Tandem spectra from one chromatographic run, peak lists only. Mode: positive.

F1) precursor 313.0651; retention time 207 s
| m/z | rel. int. |
|---|---|
| 45.0457 | 10 |
| 85.0134 | 3 |
| 88.9890 | 3 |
| 91.0557 | 3 |
| 126.0598 | 3 |
| 137.0491 | 100 |
| 138.0479 | 3 |
| 142.0376 | 3 |
| 144.1862 | 3 |
| 147.0284 | 5 |
| 147.8322 | 3 |
| 181.0089 | 8 |
| 188.0628 | 3 |
| 195.8135 | 3 |

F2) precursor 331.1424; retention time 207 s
| m/z | rel. int. |
|---|---|
| 59.0631 | 15 |
| 80.9756 | 15 |
| 98.9873 | 100 |
| 137.0475 | 44 |
| 176.9984 | 15 |
| 180.9825 | 15 |
| 210.0761 | 13 |
| 210.1943 | 13 |
| 230.8967 | 15 |
| 238.0952 | 15 |
| 240.0791 | 15 |
| 270.9217 | 15 |
| 312.9273 | 15 |
| 317.8941 | 15 |

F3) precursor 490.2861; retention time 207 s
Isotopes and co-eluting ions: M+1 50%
| m/z | rel. int. |
|---|---|
| 54.9885 | 50 |
| 98.9845 | 50 |
| 127.8904 | 50 |
| 245.1467 | 50 |
| 281.9665 | 50 |
| 304.3748 | 50 |
| 344.9808 | 100 |
| 376.8598 | 50 |
| 381.0840 | 50 |
| 387.2514 | 50 |
| 389.0594 | 50 |
| 407.3686 | 50 |
| 473.1639 | 50 |
| 475.4564 | 50 |

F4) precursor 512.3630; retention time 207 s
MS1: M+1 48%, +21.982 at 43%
| m/z | rel. int. |
|---|---|
| 41.0073 | 50 |
| 41.9704 | 50 |
| 140.1114 | 50 |
| 177.1237 | 50 |
| 183.1594 | 50 |
| 188.1013 | 50 |
| 189.1533 | 50 |
| 224.0968 | 50 |
| 282.1907 | 100 |
| 310.2580 | 50 |
| 367.8269 | 50 |
| 381.9102 | 50 |
| 423.8794 | 50 |
| 494.3737 | 50 |

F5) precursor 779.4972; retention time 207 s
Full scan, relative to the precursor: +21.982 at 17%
| m/z | rel. int. |
|---|---|
| 63.9391 | 19 |
| 89.0247 | 19 |
| 184.0869 | 19 |
| 308.0390 | 19 |
| 348.8916 | 19 |
| 489.5826 | 19 |
| 524.2119 | 19 |
| 595.3250 | 19 |
| 600.6931 | 19 |
| 610.7408 | 19 |
| 618.5070 | 19 |
| 633.1888 | 19 |
| 701.5145 | 38 |
| 779.4923 | 100 |

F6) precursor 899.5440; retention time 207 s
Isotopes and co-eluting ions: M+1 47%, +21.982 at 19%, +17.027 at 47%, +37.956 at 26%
| m/z | rel. int. |
|---|---|
| 79.1022 | 9 |
| 184.7854 | 9 |
| 254.8904 | 9 |
| 336.2866 | 9 |
| 553.4487 | 9 |
| 573.5142 | 100 |
| 659.1014 | 9 |
| 779.5002 | 26 |
| 785.7238 | 9 |
| 801.5842 | 9 |
| 828.3635 | 9 |
| 836.5136 | 9 |
| 837.8677 | 9 |
| 839.4427 | 9 |

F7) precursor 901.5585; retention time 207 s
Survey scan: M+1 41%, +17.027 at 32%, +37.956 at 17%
| m/z | rel. int. |
|---|---|
| 124.8744 | 5 |
| 184.8618 | 5 |
| 194.8374 | 5 |
| 291.7346 | 5 |
| 301.0884 | 5 |
| 311.2589 | 5 |
| 332.0349 | 5 |
| 408.9500 | 5 |
| 446.8377 | 5 |
| 455.4674 | 5 |
| 467.1031 | 5 |
| 484.5827 | 5 |
| 573.5176 | 14 |
| 575.5353 | 100 |

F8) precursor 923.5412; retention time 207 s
| m/z | rel. int. |
|---|---|
| 159.9784 | 20 |
| 193.1071 | 20 |
| 251.8548 | 20 |
| 270.0757 | 20 |
| 319.0980 | 20 |
| 349.0308 | 40 |
| 352.1675 | 20 |
| 463.1356 | 20 |
| 527.7605 | 20 |
| 546.4913 | 20 |
| 575.5253 | 100 |
| 726.8688 | 20 |
| 863.8820 | 40 |
| 923.5542 | 80 |

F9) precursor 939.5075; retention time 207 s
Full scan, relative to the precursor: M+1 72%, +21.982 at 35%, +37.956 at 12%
| m/z | rel. int. |
|---|---|
| 63.9267 | 20 |
| 168.9914 | 20 |
| 177.8614 | 20 |
| 231.7410 | 20 |
| 346.9727 | 20 |
| 380.2724 | 20 |
| 424.1080 | 20 |
| 432.7386 | 20 |
| 524.4081 | 20 |
| 565.1745 | 40 |
| 597.0819 | 20 |
| 847.4629 | 60 |
| 923.5627 | 40 |
| 939.5018 | 100 |

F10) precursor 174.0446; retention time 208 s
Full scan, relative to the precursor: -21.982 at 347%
| m/z | rel. int. |
|---|---|
| 43.0212 | 50 |
| 58.0843 | 50 |
| 73.9046 | 43 |
| 74.9716 | 43 |
| 79.0547 | 43 |
| 80.0148 | 43 |
| 81.0452 | 50 |
| 81.9294 | 43 |
| 110.1040 | 100 |
| 122.8365 | 50 |
| 130.0739 | 100 |
| 132.9053 | 50 |
| 157.0888 | 100 |
| 158.1987 | 50 |

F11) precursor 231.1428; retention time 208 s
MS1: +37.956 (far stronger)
| m/z | rel. int. |
|---|---|
| 43.0166 | 25 |
| 44.0356 | 25 |
| 55.0646 | 25 |
| 56.0492 | 25 |
| 69.0738 | 50 |
| 77.0397 | 25 |
| 86.0988 | 100 |
| 96.0218 | 25 |
| 114.0946 | 25 |
| 119.9041 | 25 |
| 130.0739 | 25 |
| 143.1267 | 25 |
| 172.1152 | 25 |
| 192.0403 | 25 |

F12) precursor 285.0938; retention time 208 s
| m/z | rel. int. |
|---|---|
| 43.0221 | 4 |
| 62.0883 | 4 |
| 70.0325 | 4 |
| 82.0312 | 4 |
| 98.9747 | 8 |
| 124.9985 | 4 |
| 136.0637 | 100 |
| 137.0688 | 15 |
| 137.8185 | 4 |
| 138.0677 | 8 |
| 151.0638 | 4 |
| 153.0410 | 12 |
| 158.9544 | 4 |
| 177.0769 | 8 |

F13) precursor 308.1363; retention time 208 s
| m/z | rel. int. |
|---|---|
| 46.9452 | 33 |
| 52.9352 | 33 |
| 92.8887 | 33 |
| 101.0675 | 67 |
| 111.8525 | 33 |
| 125.0724 | 33 |
| 136.0686 | 67 |
| 137.1149 | 33 |
| 142.0326 | 67 |
| 151.9702 | 33 |
| 170.0289 | 33 |
| 173.9379 | 33 |
| 175.0164 | 33 |
| 226.0217 | 100 |

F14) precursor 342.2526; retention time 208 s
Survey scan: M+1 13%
| m/z | rel. int. |
|---|---|
| 45.0344 | 12 |
| 46.0654 | 12 |
| 59.0631 | 12 |
| 70.0702 | 46 |
| 74.0992 | 46 |
| 86.0962 | 46 |
| 95.0945 | 23 |
| 98.9761 | 46 |
| 137.0507 | 58 |
| 183.1537 | 23 |
| 214.9603 | 23 |
| 240.9946 | 100 |
| 259.0084 | 23 |
| 259.9456 | 46 |

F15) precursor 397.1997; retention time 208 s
| m/z | rel. int. |
|---|---|
| 84.0817 | 21 |
| 85.0821 | 2 |
| 91.8796 | 2 |
| 97.0284 | 2 |
| 100.0781 | 4 |
| 111.0928 | 2 |
| 112.0770 | 2 |
| 114.0991 | 2 |
| 127.1018 | 8 |
| 129.1060 | 57 |
| 136.0605 | 4 |
| 137.0507 | 100 |
| 144.0007 | 2 |
| 270.9309 | 4 |

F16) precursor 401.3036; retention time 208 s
| m/z | rel. int. |
|---|---|
| 50.9581 | 33 |
| 72.0843 | 33 |
| 73.1081 | 33 |
| 111.0957 | 33 |
| 115.0920 | 33 |
| 122.0419 | 33 |
| 129.1155 | 67 |
| 132.9020 | 33 |
| 134.8974 | 33 |
| 137.0507 | 100 |
| 159.0377 | 67 |
| 169.1010 | 33 |
| 209.8826 | 33 |
| 256.9791 | 67 |

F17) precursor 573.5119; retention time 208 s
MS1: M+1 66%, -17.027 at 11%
| m/z | rel. int. |
|---|---|
| 41.0595 | 25 |
| 103.9087 | 25 |
| 107.0159 | 25 |
| 109.0991 | 25 |
| 166.0248 | 25 |
| 217.0857 | 25 |
| 230.2820 | 25 |
| 279.1535 | 25 |
| 288.1928 | 25 |
| 292.0780 | 25 |
| 305.1034 | 50 |
| 323.1476 | 25 |
| 388.3086 | 75 |
| 573.5109 | 100 |

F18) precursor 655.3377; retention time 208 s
| m/z | rel. int. |
|---|---|
| 42.0050 | 17 |
| 63.9211 | 17 |
| 73.8804 | 17 |
| 89.0592 | 17 |
| 121.1090 | 17 |
| 177.1274 | 17 |
| 184.0793 | 33 |
| 235.1508 | 17 |
| 253.9713 | 17 |
| 312.9621 | 17 |
| 366.1792 | 17 |
| 382.4350 | 17 |
| 573.5142 | 33 |
| 655.3365 | 100 |

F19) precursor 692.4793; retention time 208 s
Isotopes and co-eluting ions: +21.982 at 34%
| m/z | rel. int. |
|---|---|
| 56.9068 | 12 |
| 184.0773 | 100 |
| 191.1785 | 12 |
| 193.2458 | 12 |
| 202.1232 | 12 |
| 234.8815 | 12 |
| 242.2157 | 12 |
| 270.7574 | 12 |
| 276.9132 | 12 |
| 402.2422 | 12 |
| 445.3980 | 12 |
| 449.1936 | 12 |
| 514.5394 | 12 |
| 655.3509 | 24 |

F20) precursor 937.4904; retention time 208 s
| m/z | rel. int. |
|---|---|
| 87.0403 | 50 |
| 184.0812 | 100 |
| 217.1624 | 50 |
| 244.0652 | 50 |
| 262.8290 | 50 |
| 279.3226 | 50 |
| 284.1986 | 50 |
| 311.9833 | 50 |
| 327.1541 | 50 |
| 348.9231 | 50 |
| 364.3259 | 50 |
| 692.4800 | 100 |
| 817.9808 | 100 |
| 845.4390 | 100 |

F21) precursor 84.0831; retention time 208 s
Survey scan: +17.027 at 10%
| m/z | rel. int. |
|---|---|
| 41.0406 | 38 |
| 42.0369 | 100 |
| 43.0203 | 15 |
| 44.0691 | 7 |
| 45.9834 | 7 |
| 47.9043 | 8 |
| 49.0294 | 7 |
| 50.0502 | 7 |
| 50.9470 | 7 |
| 53.9378 | 7 |
| 54.9968 | 8 |
| 56.0513 | 30 |
| 57.0458 | 7 |
| 58.0543 | 7 |

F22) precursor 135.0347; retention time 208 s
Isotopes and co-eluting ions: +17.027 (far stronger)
| m/z | rel. int. |
|---|---|
| 41.0397 | 43 |
| 42.0232 | 43 |
| 43.9461 | 43 |
| 46.9606 | 50 |
| 56.0534 | 100 |
| 57.0521 | 100 |
| 64.0751 | 50 |
| 69.0901 | 50 |
| 80.0537 | 50 |
| 81.0464 | 50 |
| 84.0881 | 50 |
| 107.0391 | 50 |
| 114.0630 | 50 |
| 132.0237 | 50 |

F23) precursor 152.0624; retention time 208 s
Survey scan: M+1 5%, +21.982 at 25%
| m/z | rel. int. |
|---|---|
| 43.0295 | 7 |
| 55.0312 | 6 |
| 65.0167 | 2 |
| 80.0261 | 3 |
| 82.0426 | 6 |
| 93.0106 | 3 |
| 107.0377 | 6 |
| 109.0536 | 3 |
| 110.0376 | 45 |
| 134.0483 | 4 |
| 135.0361 | 100 |
| 152.0637 | 13 |

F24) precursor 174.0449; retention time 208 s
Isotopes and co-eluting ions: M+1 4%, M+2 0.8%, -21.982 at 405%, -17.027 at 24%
| m/z | rel. int. |
|---|---|
| 55.0343 | 5 |
| 56.9662 | 5 |
| 62.0496 | 5 |
| 70.0654 | 5 |
| 80.0286 | 10 |
| 82.0426 | 10 |
| 107.0435 | 10 |
| 108.0842 | 10 |
| 109.0551 | 10 |
| 110.0376 | 69 |
| 130.0674 | 39 |
| 134.0483 | 10 |
| 135.0361 | 100 |
| 152.0637 | 27 |

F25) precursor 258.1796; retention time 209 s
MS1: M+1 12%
| m/z | rel. int. |
|---|---|
| 44.9279 | 3 |
| 45.0570 | 3 |
| 47.9841 | 3 |
| 60.0805 | 12 |
| 69.0703 | 6 |
| 81.0704 | 3 |
| 84.0430 | 3 |
| 85.0289 | 47 |
| 98.9775 | 100 |
| 99.9811 | 6 |
| 112.9296 | 6 |
| 141.9706 | 6 |
| 144.1119 | 6 |
| 154.9419 | 6 |

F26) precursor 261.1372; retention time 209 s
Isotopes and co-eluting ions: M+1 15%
| m/z | rel. int. |
|---|---|
| 44.0412 | 7 |
| 60.0805 | 7 |
| 69.0703 | 14 |
| 85.0302 | 66 |
| 86.0988 | 35 |
| 93.0729 | 14 |
| 95.0890 | 14 |
| 98.9775 | 100 |
| 99.9797 | 14 |
| 112.0220 | 14 |
| 132.0140 | 28 |
| 155.0346 | 14 |
| 173.1325 | 14 |
| 183.8200 | 14 |

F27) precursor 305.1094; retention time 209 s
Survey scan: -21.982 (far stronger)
| m/z | rel. int. |
|---|---|
| 46.0654 | 50 |
| 59.0620 | 50 |
| 77.0668 | 50 |
| 85.0069 | 50 |
| 86.1001 | 50 |
| 98.9747 | 50 |
| 101.0110 | 50 |
| 115.0739 | 50 |
| 119.9472 | 50 |
| 121.8540 | 50 |
| 122.9252 | 50 |
| 128.0430 | 50 |
| 134.9088 | 50 |
| 305.1057 | 100 |

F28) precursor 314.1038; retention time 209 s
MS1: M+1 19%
| m/z | rel. int. |
|---|---|
| 46.0673 | 2 |
| 97.0284 | 4 |
| 136.0686 | 6 |
| 137.0490 | 100 |
| 164.0604 | 2 |

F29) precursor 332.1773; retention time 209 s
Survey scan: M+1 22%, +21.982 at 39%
| m/z | rel. int. |
|---|---|
| 52.0331 | 6 |
| 69.0703 | 6 |
| 76.0266 | 13 |
| 97.0297 | 13 |
| 98.9761 | 6 |
| 107.0915 | 6 |
| 137.0507 | 100 |
| 154.1295 | 13 |
| 159.0305 | 77 |
| 173.1325 | 13 |
| 174.0491 | 13 |
| 212.1200 | 19 |
| 229.1594 | 19 |
| 332.1782 | 19 |

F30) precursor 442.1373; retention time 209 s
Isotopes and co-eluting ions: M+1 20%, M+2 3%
| m/z | rel. int. |
|---|---|
| 159.0305 | 39 |
| 174.0472 | 100 |
| 184.0792 | 1 |
| 256.9722 | 3 |
| 291.0796 | 15 |

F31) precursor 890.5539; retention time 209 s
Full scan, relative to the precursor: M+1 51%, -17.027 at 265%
| m/z | rel. int. |
|---|---|
| 59.8890 | 10 |
| 88.9332 | 10 |
| 89.8994 | 10 |
| 139.1581 | 10 |
| 159.0376 | 20 |
| 174.0435 | 98 |
| 183.8981 | 10 |
| 205.1353 | 10 |
| 207.1288 | 10 |
| 243.3017 | 10 |
| 251.7387 | 10 |
| 291.0771 | 40 |
| 547.4871 | 100 |
| 658.3762 | 20 |

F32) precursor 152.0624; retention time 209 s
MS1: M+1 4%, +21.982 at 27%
| m/z | rel. int. |
|---|---|
| 43.0313 | 4 |
| 55.0312 | 5 |
| 65.0156 | 1 |
| 80.0261 | 4 |
| 82.0426 | 7 |
| 93.0092 | 2 |
| 107.0406 | 5 |
| 109.0536 | 4 |
| 110.0391 | 52 |
| 134.0515 | 4 |
| 135.0361 | 100 |
| 152.0603 | 13 |

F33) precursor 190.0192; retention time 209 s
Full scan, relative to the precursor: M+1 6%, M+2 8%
| m/z | rel. int. |
|---|---|
| 45.0193 | 2 |
| 55.0301 | 5 |
| 58.9983 | 3 |
| 80.0273 | 3 |
| 82.0439 | 6 |
| 93.0092 | 3 |
| 107.0406 | 5 |
| 109.0580 | 3 |
| 110.0391 | 49 |
| 130.8974 | 3 |
| 134.0515 | 3 |
| 135.0345 | 100 |
| 152.0620 | 12 |
| 153.0479 | 3 |

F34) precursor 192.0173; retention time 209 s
| m/z | rel. int. |
|---|---|
| 40.9614 | 100 |
| 42.9392 | 12 |
| 45.0325 | 12 |
| 47.0637 | 12 |
| 48.0211 | 14 |
| 61.9312 | 14 |
| 83.8910 | 14 |
| 91.0584 | 12 |
| 119.0377 | 14 |
| 124.0387 | 12 |
| 132.0625 | 14 |
| 149.0804 | 14 |
| 156.0934 | 14 |
| 160.1650 | 14 |

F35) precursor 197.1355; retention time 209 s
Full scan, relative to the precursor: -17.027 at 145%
| m/z | rel. int. |
|---|---|
| 46.0663 | 7 |
| 109.0609 | 1 |
| 110.0362 | 19 |
| 134.0532 | 1 |
| 135.0329 | 45 |
| 152.0620 | 100 |

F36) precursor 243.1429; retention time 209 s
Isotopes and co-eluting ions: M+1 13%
| m/z | rel. int. |
|---|---|
| 41.0235 | 6 |
| 44.9646 | 6 |
| 46.9519 | 6 |
| 48.0357 | 6 |
| 56.9662 | 6 |
| 84.0469 | 100 |
| 86.0988 | 95 |
| 98.9761 | 24 |
| 100.9729 | 12 |
| 110.0406 | 12 |
| 132.1028 | 12 |
| 135.0378 | 30 |
| 152.0603 | 45 |
| 161.0841 | 12 |

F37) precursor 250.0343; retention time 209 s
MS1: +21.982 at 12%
| m/z | rel. int. |
|---|---|
| 52.9996 | 5 |
| 54.9874 | 10 |
| 57.0585 | 5 |
| 81.0704 | 10 |
| 86.1014 | 10 |
| 98.9775 | 100 |
| 99.0978 | 10 |
| 108.0798 | 10 |
| 147.0045 | 10 |
| 152.0672 | 52 |
| 163.1436 | 10 |
| 171.9990 | 21 |
| 190.0104 | 94 |
| 208.0238 | 21 |

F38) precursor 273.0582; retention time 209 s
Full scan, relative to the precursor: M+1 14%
| m/z | rel. int. |
|---|---|
| 59.0609 | 16 |
| 69.0714 | 32 |
| 85.0315 | 16 |
| 98.9733 | 32 |
| 104.0735 | 32 |
| 111.9863 | 16 |
| 115.9303 | 16 |
| 122.0853 | 48 |
| 135.0361 | 32 |
| 152.0637 | 100 |
| 154.9349 | 16 |
| 172.9033 | 32 |
| 190.0124 | 32 |
| 192.8961 | 16 |

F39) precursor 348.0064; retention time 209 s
| m/z | rel. int. |
|---|---|
| 46.0654 | 33 |
| 75.9372 | 33 |
| 84.0829 | 33 |
| 94.9328 | 33 |
| 98.9873 | 100 |
| 104.9671 | 33 |
| 107.9133 | 33 |
| 116.9205 | 33 |
| 134.0808 | 33 |
| 152.0637 | 67 |
| 176.9946 | 67 |
| 197.1826 | 67 |
| 287.9756 | 67 |
| 348.0100 | 67 |

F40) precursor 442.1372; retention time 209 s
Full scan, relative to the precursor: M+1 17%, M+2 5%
| m/z | rel. int. |
|---|---|
| 70.9919 | 1 |
| 80.0210 | 1 |
| 107.0319 | 1 |
| 140.1180 | 1 |
| 148.1826 | 1 |
| 159.0323 | 44 |
| 174.0435 | 100 |
| 174.9810 | 1 |
| 175.1335 | 1 |
| 176.8263 | 1 |
| 181.0959 | 1 |
| 184.0639 | 1 |
| 256.9880 | 2 |
| 291.0771 | 27 |

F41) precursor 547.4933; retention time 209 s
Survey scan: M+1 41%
| m/z | rel. int. |
|---|---|
| 55.0656 | 15 |
| 86.0727 | 15 |
| 96.1251 | 15 |
| 109.1020 | 15 |
| 122.9720 | 15 |
| 123.1170 | 15 |
| 133.0641 | 15 |
| 135.9391 | 15 |
| 138.0941 | 15 |
| 159.0394 | 31 |
| 174.0453 | 100 |
| 200.1539 | 15 |
| 291.0796 | 31 |
| 547.4969 | 62 |

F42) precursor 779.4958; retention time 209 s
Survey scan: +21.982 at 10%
| m/z | rel. int. |
|---|---|
| 64.0279 | 14 |
| 130.1091 | 14 |
| 169.8584 | 14 |
| 184.0830 | 41 |
| 233.8916 | 27 |
| 274.8356 | 14 |
| 280.2439 | 14 |
| 298.1108 | 14 |
| 342.7889 | 14 |
| 354.3835 | 14 |
| 701.5292 | 41 |
| 735.5063 | 27 |
| 758.2234 | 27 |
| 779.4842 | 100 |

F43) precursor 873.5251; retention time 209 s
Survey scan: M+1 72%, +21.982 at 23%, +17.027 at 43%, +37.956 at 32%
| m/z | rel. int. |
|---|---|
| 123.0967 | 14 |
| 131.9058 | 14 |
| 147.9876 | 14 |
| 184.0811 | 14 |
| 245.0806 | 14 |
| 312.0800 | 14 |
| 320.9936 | 14 |
| 337.9792 | 14 |
| 341.7230 | 14 |
| 343.7185 | 14 |
| 547.4871 | 100 |
| 574.4601 | 29 |
| 779.5038 | 29 |
| 786.4643 | 29 |

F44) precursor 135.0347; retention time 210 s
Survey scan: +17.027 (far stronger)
| m/z | rel. int. |
|---|---|
| 40.0189 | 86 |
| 43.0295 | 100 |
| 44.9307 | 100 |
| 46.0234 | 86 |
| 47.0705 | 86 |
| 49.0157 | 86 |
| 58.0244 | 100 |
| 60.0729 | 100 |
| 65.0134 | 100 |
| 80.0299 | 100 |
| 88.0357 | 100 |
| 93.0486 | 100 |
| 96.9745 | 100 |
| 107.0509 | 100 |

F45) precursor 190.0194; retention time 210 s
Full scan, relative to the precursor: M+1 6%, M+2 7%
| m/z | rel. int. |
|---|---|
| 41.0406 | 33 |
| 72.0844 | 33 |
| 77.9962 | 33 |
| 80.9744 | 33 |
| 87.9540 | 33 |
| 102.0831 | 67 |
| 116.9191 | 33 |
| 118.0631 | 33 |
| 145.0804 | 100 |
| 147.0063 | 33 |
| 155.0348 | 33 |
| 156.0707 | 67 |
| 160.1634 | 33 |
| 173.0772 | 67 |

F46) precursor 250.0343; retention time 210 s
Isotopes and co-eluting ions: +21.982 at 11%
| m/z | rel. int. |
|---|---|
| 44.9920 | 4 |
| 51.0565 | 4 |
| 54.9906 | 4 |
| 55.9861 | 4 |
| 98.9790 | 69 |
| 99.0937 | 13 |
| 101.0676 | 9 |
| 135.0330 | 9 |
| 147.0029 | 22 |
| 152.0604 | 41 |
| 172.0010 | 13 |
| 172.9774 | 9 |
| 190.0067 | 100 |
| 208.0219 | 18 |

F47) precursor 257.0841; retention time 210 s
| m/z | rel. int. |
|---|---|
| 51.9632 | 1 |
| 54.9864 | 3 |
| 56.9673 | 2 |
| 64.9386 | 1 |
| 98.9762 | 100 |
| 112.9253 | 2 |
| 125.0379 | 2 |
| 154.0459 | 2 |
| 154.9386 | 7 |
| 172.9478 | 2 |
| 174.9515 | 2 |
| 190.0106 | 4 |
| 214.9604 | 7 |
| 239.1091 | 2 |

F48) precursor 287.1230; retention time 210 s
| m/z | rel. int. |
|---|---|
| 46.8980 | 1 |
| 61.8903 | 1 |
| 75.0787 | 1 |
| 81.0642 | 1 |
| 84.0792 | 1 |
| 98.9818 | 4 |
| 110.0333 | 3 |
| 128.9560 | 4 |
| 135.0314 | 3 |
| 136.0654 | 100 |
| 152.0604 | 69 |
| 154.9386 | 3 |
| 198.1945 | 3 |
| 272.1700 | 3 |

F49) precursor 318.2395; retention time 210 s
| m/z | rel. int. |
|---|---|
| 44.0319 | 7 |
| 60.0828 | 7 |
| 67.0553 | 7 |
| 81.0680 | 14 |
| 83.0488 | 7 |
| 85.0290 | 100 |
| 86.1028 | 7 |
| 92.8914 | 7 |
| 136.0720 | 14 |
| 139.1118 | 14 |
| 150.0654 | 14 |
| 152.0621 | 21 |
| 181.9140 | 14 |
| 318.2401 | 14 |

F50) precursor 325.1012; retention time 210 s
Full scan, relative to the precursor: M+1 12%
| m/z | rel. int. |
|---|---|
| 174.0455 | 100 |

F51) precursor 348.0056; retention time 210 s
| m/z | rel. int. |
|---|---|
| 47.9053 | 4 |
| 49.9300 | 4 |
| 61.9943 | 4 |
| 68.8952 | 4 |
| 85.8864 | 4 |
| 97.9011 | 4 |
| 98.9860 | 8 |
| 105.8705 | 4 |
| 128.0495 | 4 |
| 151.0638 | 8 |
| 174.0455 | 100 |
| 266.3312 | 8 |
| 287.9830 | 11 |
| 288.8948 | 8 |

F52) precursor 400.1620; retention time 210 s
| m/z | rel. int. |
|---|---|
| 42.9816 | 20 |
| 45.9215 | 20 |
| 69.0365 | 20 |
| 103.9274 | 20 |
| 128.8618 | 20 |
| 136.0671 | 100 |
| 157.0184 | 20 |
| 165.0322 | 20 |
| 181.9879 | 40 |
| 192.9861 | 20 |
| 200.7888 | 20 |
| 203.8352 | 20 |
| 256.9724 | 60 |
| 268.1162 | 80 |

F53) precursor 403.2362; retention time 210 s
| m/z | rel. int. |
|---|---|
| 52.0179 | 5 |
| 67.9559 | 5 |
| 80.0111 | 5 |
| 81.0667 | 5 |
| 86.0728 | 5 |
| 99.1133 | 11 |
| 99.9208 | 5 |
| 100.0810 | 5 |
| 103.0624 | 5 |
| 112.9283 | 5 |
| 129.0230 | 11 |
| 248.0489 | 11 |
| 252.1851 | 100 |
| 330.1376 | 11 |

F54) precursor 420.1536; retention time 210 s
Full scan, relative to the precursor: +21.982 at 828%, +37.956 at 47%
| m/z | rel. int. |
|---|---|
| 44.0664 | 3 |
| 44.9025 | 3 |
| 71.0879 | 3 |
| 82.9413 | 3 |
| 85.1016 | 3 |
| 86.1054 | 3 |
| 87.0285 | 3 |
| 137.0508 | 100 |
| 149.0239 | 5 |
| 152.0639 | 22 |
| 251.1261 | 5 |
| 252.1784 | 10 |
| 290.9935 | 5 |
| 403.2295 | 5 |

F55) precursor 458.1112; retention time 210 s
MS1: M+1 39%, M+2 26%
| m/z | rel. int. |
|---|---|
| 90.1194 | 20 |
| 121.0921 | 20 |
| 134.1753 | 20 |
| 136.0359 | 20 |
| 137.0459 | 60 |
| 137.9374 | 20 |
| 152.0639 | 40 |
| 159.1530 | 20 |
| 190.0203 | 100 |
| 214.9583 | 40 |
| 256.9702 | 40 |
| 257.9760 | 40 |
| 307.0632 | 40 |
| 312.9324 | 40 |

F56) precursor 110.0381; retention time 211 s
| m/z | rel. int. |
|---|---|
| 40.9452 | 43 |
| 42.0378 | 43 |
| 44.9072 | 43 |
| 46.0044 | 43 |
| 46.9519 | 43 |
| 50.0492 | 43 |
| 52.0291 | 43 |
| 52.9464 | 43 |
| 53.9554 | 43 |
| 54.0587 | 43 |
| 55.9104 | 43 |
| 56.0535 | 100 |
| 56.9026 | 43 |
| 93.0662 | 50 |

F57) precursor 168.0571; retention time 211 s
| m/z | rel. int. |
|---|---|
| 43.0305 | 17 |
| 45.0335 | 26 |
| 53.0385 | 17 |
| 65.0406 | 17 |
| 67.0576 | 35 |
| 69.0096 | 17 |
| 85.9776 | 17 |
| 94.0668 | 86 |
| 95.0699 | 26 |
| 106.0702 | 17 |
| 112.0652 | 17 |
| 122.0652 | 66 |
| 150.0602 | 100 |
| 151.0656 | 26 |

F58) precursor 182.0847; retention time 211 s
| m/z | rel. int. |
|---|---|
| 54.9864 | 20 |
| 68.0255 | 4 |
| 70.0667 | 4 |
| 71.9532 | 9 |
| 83.0002 | 28 |
| 86.0389 | 4 |
| 97.0506 | 12 |
| 98.9776 | 100 |
| 99.9812 | 52 |
| 111.0084 | 11 |
| 112.0652 | 9 |
| 113.0463 | 9 |
| 137.0459 | 4 |
| 138.0496 | 4 |

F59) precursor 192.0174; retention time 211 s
| m/z | rel. int. |
|---|---|
| 40.9614 | 100 |
| 59.0566 | 18 |
| 60.9958 | 18 |
| 68.0510 | 18 |
| 80.9756 | 18 |
| 83.0014 | 18 |
| 91.0651 | 18 |
| 97.0534 | 18 |
| 98.9804 | 73 |
| 99.9882 | 18 |
| 102.9911 | 18 |
| 111.0055 | 37 |
| 112.0652 | 18 |
| 149.1200 | 37 |

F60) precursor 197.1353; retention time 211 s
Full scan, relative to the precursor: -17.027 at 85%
| m/z | rel. int. |
|---|---|
| 46.0645 | 5 |
| 84.0830 | 2 |
| 109.0508 | 2 |
| 110.0377 | 21 |
| 134.0988 | 2 |
| 135.0346 | 49 |
| 152.0621 | 100 |

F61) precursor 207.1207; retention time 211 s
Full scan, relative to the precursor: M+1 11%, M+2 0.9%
| m/z | rel. int. |
|---|---|
| 42.0342 | 5 |
| 77.0385 | 3 |
| 79.0560 | 6 |
| 91.0544 | 2 |
| 93.0730 | 3 |
| 98.0500 | 1 |
| 103.0567 | 23 |
| 107.0523 | 11 |
| 110.0363 | 1 |
| 120.0843 | 100 |
| 131.0519 | 6 |
| 135.0363 | 1 |
| 152.0639 | 4 |
| 161.1145 | 4 |

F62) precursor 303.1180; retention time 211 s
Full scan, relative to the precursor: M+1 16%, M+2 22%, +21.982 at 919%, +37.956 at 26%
| m/z | rel. int. |
|---|---|
| 110.0392 | 1 |
| 120.0828 | 4 |
| 135.0314 | 6 |
| 152.0621 | 100 |

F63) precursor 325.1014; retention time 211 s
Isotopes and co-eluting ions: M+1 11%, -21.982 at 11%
| m/z | rel. int. |
|---|---|
| 152.0604 | 2 |
| 174.0437 | 100 |
| 198.9867 | 1 |

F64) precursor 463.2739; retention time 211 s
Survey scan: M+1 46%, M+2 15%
| m/z | rel. int. |
|---|---|
| 62.0850 | 7 |
| 70.0679 | 7 |
| 73.0337 | 3 |
| 76.9041 | 3 |
| 86.0989 | 3 |
| 149.0479 | 3 |
| 173.2177 | 3 |
| 174.0437 | 100 |
| 198.9847 | 3 |
| 207.1209 | 3 |
| 217.1438 | 13 |
| 245.1402 | 10 |
| 341.0247 | 10 |
| 342.0247 | 7 |

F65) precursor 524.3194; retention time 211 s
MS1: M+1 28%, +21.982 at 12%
| m/z | rel. int. |
|---|---|
| 69.0680 | 2 |
| 83.0924 | 2 |
| 85.1042 | 2 |
| 88.0449 | 2 |
| 97.0631 | 2 |
| 109.1021 | 4 |
| 123.1202 | 4 |
| 149.1337 | 4 |
| 165.1731 | 4 |
| 265.2681 | 4 |
| 339.3063 | 100 |
| 352.2890 | 4 |
| 456.9565 | 4 |
| 524.3119 | 4 |

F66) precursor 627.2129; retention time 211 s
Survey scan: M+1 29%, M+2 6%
| m/z | rel. int. |
|---|---|
| 95.0905 | 2 |
| 105.0378 | 2 |
| 172.1798 | 2 |
| 174.0437 | 100 |
| 214.2665 | 2 |
| 269.0237 | 2 |
| 271.9684 | 2 |
| 293.7738 | 2 |
| 303.8235 | 2 |
| 325.1035 | 53 |
| 339.2985 | 16 |
| 356.6521 | 2 |
| 360.2628 | 2 |
| 363.8220 | 2 |

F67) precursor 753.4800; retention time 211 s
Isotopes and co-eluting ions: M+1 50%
| m/z | rel. int. |
|---|---|
| 40.9731 | 18 |
| 117.9623 | 18 |
| 133.1534 | 18 |
| 155.1713 | 18 |
| 174.0511 | 55 |
| 180.1384 | 18 |
| 184.0774 | 100 |
| 198.2103 | 18 |
| 213.1469 | 18 |
| 221.1487 | 18 |
| 325.1061 | 37 |
| 666.4319 | 37 |
| 675.5035 | 73 |
| 709.4807 | 37 |

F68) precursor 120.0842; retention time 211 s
| m/z | rel. int. |
|---|---|
| 41.0676 | 43 |
| 42.0351 | 43 |
| 43.0212 | 100 |
| 44.0589 | 43 |
| 45.9567 | 50 |
| 47.8994 | 43 |
| 48.9851 | 43 |
| 50.9902 | 43 |
| 52.0179 | 50 |
| 58.0693 | 50 |
| 59.0761 | 100 |
| 65.0383 | 50 |
| 102.0959 | 100 |
| 103.0552 | 50 |

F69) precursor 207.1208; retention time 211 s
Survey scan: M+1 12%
| m/z | rel. int. |
|---|---|
| 42.0342 | 6 |
| 77.0397 | 3 |
| 79.0547 | 6 |
| 91.0544 | 1 |
| 93.0716 | 3 |
| 103.0567 | 25 |
| 107.0494 | 7 |
| 120.0843 | 100 |
| 131.0518 | 6 |
| 144.0884 | 1 |
| 149.0616 | 2 |
| 161.1127 | 3 |

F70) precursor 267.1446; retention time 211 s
| m/z | rel. int. |
|---|---|
| 74.0605 | 52 |
| 103.0609 | 22 |
| 107.0523 | 11 |
| 120.0843 | 100 |
| 136.0670 | 17 |
| 137.0639 | 17 |
| 141.0278 | 11 |
| 149.0685 | 11 |
| 152.0569 | 11 |
| 161.1145 | 11 |
| 178.0714 | 11 |
| 190.0105 | 11 |
| 207.1289 | 11 |
| 226.0830 | 11 |

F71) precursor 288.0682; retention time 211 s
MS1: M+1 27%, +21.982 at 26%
| m/z | rel. int. |
|---|---|
| 61.0122 | 20 |
| 70.0514 | 20 |
| 71.0358 | 20 |
| 72.0855 | 60 |
| 86.0571 | 20 |
| 86.9538 | 20 |
| 91.0249 | 20 |
| 97.1018 | 20 |
| 136.0605 | 100 |
| 137.0672 | 80 |
| 138.0281 | 40 |
| 152.0638 | 40 |
| 153.0654 | 80 |
| 186.8967 | 40 |

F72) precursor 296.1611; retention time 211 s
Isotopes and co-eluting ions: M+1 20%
| m/z | rel. int. |
|---|---|
| 46.0673 | 12 |
| 57.0331 | 4 |
| 59.0469 | 4 |
| 60.0806 | 4 |
| 85.0290 | 100 |
| 87.0495 | 4 |
| 102.9611 | 4 |
| 109.0434 | 4 |
| 111.0780 | 4 |
| 122.8428 | 4 |
| 135.0493 | 16 |
| 144.1053 | 8 |
| 149.0273 | 20 |
| 237.0814 | 16 |

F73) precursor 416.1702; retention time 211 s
| m/z | rel. int. |
|---|---|
| 57.0161 | 7 |
| 71.0867 | 15 |
| 82.0274 | 7 |
| 85.0315 | 22 |
| 101.0647 | 7 |
| 103.0538 | 7 |
| 136.0638 | 100 |
| 152.0586 | 22 |
| 178.0826 | 15 |
| 217.0961 | 55 |
| 235.0991 | 22 |
| 247.1068 | 29 |
| 256.9701 | 15 |
| 265.1124 | 88 |

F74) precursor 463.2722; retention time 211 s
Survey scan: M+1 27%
| m/z | rel. int. |
|---|---|
| 62.9072 | 25 |
| 70.0631 | 100 |
| 89.8608 | 25 |
| 92.0158 | 25 |
| 94.0163 | 25 |
| 95.8938 | 25 |
| 123.1498 | 25 |
| 136.0638 | 75 |
| 217.1438 | 100 |
| 235.1207 | 50 |
| 245.1335 | 50 |
| 265.1215 | 50 |
| 342.0376 | 75 |
| 367.9887 | 50 |

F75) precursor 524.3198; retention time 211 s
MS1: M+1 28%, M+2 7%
| m/z | rel. int. |
|---|---|
| 58.0019 | 2 |
| 63.0789 | 2 |
| 67.0564 | 2 |
| 69.0680 | 2 |
| 81.0705 | 3 |
| 83.0885 | 2 |
| 85.1003 | 2 |
| 95.0891 | 2 |
| 97.0686 | 2 |
| 109.1036 | 5 |
| 135.1195 | 3 |
| 242.0517 | 3 |
| 339.3036 | 100 |
| 352.2994 | 3 |

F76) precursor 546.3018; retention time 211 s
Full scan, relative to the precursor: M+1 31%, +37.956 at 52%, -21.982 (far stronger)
| m/z | rel. int. |
|---|---|
| 62.9250 | 8 |
| 74.9290 | 8 |
| 82.0656 | 8 |
| 107.0828 | 8 |
| 115.8411 | 8 |
| 123.8432 | 8 |
| 127.1478 | 8 |
| 135.1195 | 8 |
| 138.0182 | 8 |
| 174.0584 | 8 |
| 208.0077 | 41 |
| 339.2958 | 100 |
| 361.2904 | 16 |
| 546.3009 | 16 |

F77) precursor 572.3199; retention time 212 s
| m/z | rel. int. |
|---|---|
| 48.9625 | 18 |
| 79.0635 | 18 |
| 88.0330 | 18 |
| 93.0499 | 18 |
| 139.8337 | 18 |
| 141.0679 | 18 |
| 154.1017 | 18 |
| 154.8423 | 18 |
| 186.0312 | 18 |
| 191.2135 | 18 |
| 207.9975 | 18 |
| 214.1616 | 18 |
| 340.7393 | 35 |
| 387.3013 | 100 |

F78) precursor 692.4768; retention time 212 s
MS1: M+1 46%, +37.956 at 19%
| m/z | rel. int. |
|---|---|
| 131.9124 | 13 |
| 183.9477 | 13 |
| 184.0774 | 100 |
| 187.9684 | 13 |
| 189.0567 | 13 |
| 200.2196 | 13 |
| 222.8992 | 13 |
| 231.8758 | 13 |
| 262.7037 | 13 |
| 283.9642 | 13 |
| 284.8411 | 13 |
| 577.5433 | 26 |
| 632.2521 | 26 |
| 655.0344 | 26 |

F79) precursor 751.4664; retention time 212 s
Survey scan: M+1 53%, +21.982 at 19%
| m/z | rel. int. |
|---|---|
| 148.8438 | 16 |
| 184.0831 | 48 |
| 208.1394 | 16 |
| 228.7555 | 16 |
| 229.0276 | 16 |
| 285.2326 | 16 |
| 307.6963 | 16 |
| 311.9610 | 16 |
| 322.0219 | 16 |
| 384.6700 | 16 |
| 393.0086 | 16 |
| 673.4813 | 32 |
| 692.4913 | 32 |
| 751.4630 | 100 |

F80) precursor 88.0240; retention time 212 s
| m/z | rel. int. |
|---|---|
| 42.0451 | 29 |
| 43.0185 | 67 |
| 44.0533 | 33 |
| 44.9816 | 33 |
| 46.0416 | 29 |
| 50.9410 | 29 |
| 51.0725 | 29 |
| 54.0649 | 29 |
| 54.9697 | 29 |
| 55.9861 | 29 |
| 57.9912 | 33 |
| 58.9983 | 100 |
| 64.0785 | 33 |
| 84.0186 | 33 |

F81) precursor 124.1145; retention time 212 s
| m/z | rel. int. |
|---|---|
| 42.0351 | 100 |
| 43.0378 | 1 |
| 53.0375 | 1 |
| 78.0372 | 2 |
| 80.0538 | 2 |
| 81.0578 | 1 |
| 83.0001 | 5 |
| 111.0069 | 2 |

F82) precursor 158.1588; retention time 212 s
| m/z | rel. int. |
|---|---|
| 41.0388 | 13 |
| 42.0351 | 27 |
| 44.0505 | 13 |
| 46.0683 | 13 |
| 57.0723 | 27 |
| 57.9334 | 27 |
| 58.0661 | 54 |
| 70.0655 | 40 |
| 72.0844 | 27 |
| 81.0730 | 27 |
| 84.0843 | 27 |
| 85.0665 | 27 |
| 98.1001 | 27 |
| 98.9762 | 100 |

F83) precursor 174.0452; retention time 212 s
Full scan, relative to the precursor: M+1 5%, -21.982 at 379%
| m/z | rel. int. |
|---|---|
| 40.9542 | 20 |
| 48.0084 | 20 |
| 55.0552 | 20 |
| 55.9336 | 20 |
| 70.0643 | 20 |
| 93.8869 | 20 |
| 101.0209 | 20 |
| 103.0595 | 20 |
| 104.9687 | 20 |
| 108.0813 | 20 |
| 110.0967 | 40 |
| 114.9127 | 20 |
| 130.0755 | 100 |
| 159.0749 | 40 |

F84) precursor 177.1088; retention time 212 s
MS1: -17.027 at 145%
| m/z | rel. int. |
|---|---|
| 59.0631 | 25 |
| 63.9627 | 25 |
| 80.0500 | 25 |
| 98.9804 | 50 |
| 104.8549 | 25 |
| 105.0738 | 50 |
| 105.9356 | 50 |
| 110.0908 | 25 |
| 113.0956 | 25 |
| 113.9701 | 25 |
| 115.0559 | 75 |
| 132.0851 | 75 |
| 134.1037 | 100 |
| 160.0780 | 75 |

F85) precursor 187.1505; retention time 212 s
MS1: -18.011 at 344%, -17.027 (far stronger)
| m/z | rel. int. |
|---|---|
| 55.0573 | 37 |
| 56.0513 | 100 |
| 71.9854 | 19 |
| 74.0678 | 19 |
| 74.8792 | 19 |
| 81.0490 | 19 |
| 83.0539 | 19 |
| 86.0037 | 19 |
| 95.0301 | 19 |
| 98.9776 | 19 |
| 102.9639 | 19 |
| 103.9718 | 19 |
| 114.0616 | 19 |
| 170.0766 | 37 |

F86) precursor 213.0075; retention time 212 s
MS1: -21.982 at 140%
| m/z | rel. int. |
|---|---|
| 56.0524 | 50 |
| 60.0588 | 50 |
| 72.9412 | 50 |
| 93.0486 | 50 |
| 96.0880 | 50 |
| 98.9790 | 100 |
| 112.9208 | 100 |
| 123.0578 | 100 |
| 127.9890 | 50 |
| 129.1060 | 50 |
| 132.9685 | 50 |
| 135.0313 | 50 |
| 152.0621 | 100 |
| 211.1020 | 50 |

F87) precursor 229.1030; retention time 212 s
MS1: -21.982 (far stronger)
| m/z | rel. int. |
|---|---|
| 41.9923 | 25 |
| 43.9023 | 25 |
| 70.9920 | 25 |
| 76.9312 | 25 |
| 95.0850 | 25 |
| 98.9734 | 50 |
| 100.9531 | 25 |
| 104.0864 | 25 |
| 105.9472 | 25 |
| 108.8791 | 25 |
| 112.0057 | 25 |
| 126.8817 | 25 |
| 146.9228 | 100 |
| 152.0621 | 50 |

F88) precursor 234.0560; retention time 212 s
| m/z | rel. int. |
|---|---|
| 45.0344 | 40 |
| 46.0663 | 96 |
| 47.0714 | 27 |
| 52.0747 | 27 |
| 55.0541 | 40 |
| 83.0527 | 40 |
| 89.0579 | 27 |
| 111.0454 | 66 |
| 123.0594 | 27 |
| 131.0245 | 27 |
| 155.0785 | 100 |
| 173.0827 | 40 |
| 190.0629 | 40 |
| 191.1591 | 66 |

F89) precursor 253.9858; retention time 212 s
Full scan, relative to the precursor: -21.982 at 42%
| m/z | rel. int. |
|---|---|
| 56.9641 | 67 |
| 59.0491 | 33 |
| 60.0577 | 100 |
| 67.0587 | 33 |
| 72.9400 | 100 |
| 80.9238 | 33 |
| 81.9905 | 33 |
| 86.0949 | 33 |
| 87.0455 | 33 |
| 103.0652 | 100 |
| 125.9904 | 100 |
| 127.9890 | 100 |
| 160.8328 | 67 |
| 171.9788 | 67 |

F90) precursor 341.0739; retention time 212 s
| m/z | rel. int. |
|---|---|
| 40.9479 | 4 |
| 46.0663 | 9 |
| 54.9155 | 4 |
| 72.9508 | 4 |
| 73.0829 | 4 |
| 78.0322 | 4 |
| 91.0611 | 4 |
| 154.0598 | 9 |
| 154.9385 | 9 |
| 190.0202 | 29 |
| 196.9480 | 18 |
| 214.9644 | 100 |
| 258.9791 | 18 |
| 280.9739 | 9 |

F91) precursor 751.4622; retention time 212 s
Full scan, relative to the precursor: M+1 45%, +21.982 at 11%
| m/z | rel. int. |
|---|---|
| 51.8953 | 13 |
| 65.9767 | 13 |
| 112.9103 | 13 |
| 142.9284 | 13 |
| 159.0235 | 13 |
| 164.0587 | 26 |
| 175.2266 | 13 |
| 184.0888 | 26 |
| 190.0067 | 13 |
| 214.9686 | 26 |
| 627.8320 | 26 |
| 673.4886 | 40 |
| 707.4905 | 40 |
| 751.4669 | 100 |

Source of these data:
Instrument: ABI Sciex 6600 TripleTOF
Preparation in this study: Cells extracted with acetonitrile:methanol:water 2:2:1 with labeled internal standards, homogenized, sonicated, dried, reconstituted in 50% acetonitrile; HILIC (BEH Amide) UPLC with TripleTOF 6600 IDA, positive mode.
Run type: pooled QC
This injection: material: Breast cancer cells; treatment: quality control; chromatography: Reversed phase; ACQUITY UPLC BEH Amide (100 x 2.1mm,1.7um)
Data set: Untargeted metabolomic profile in control and YEATS4 knockdown MCF-7 cells
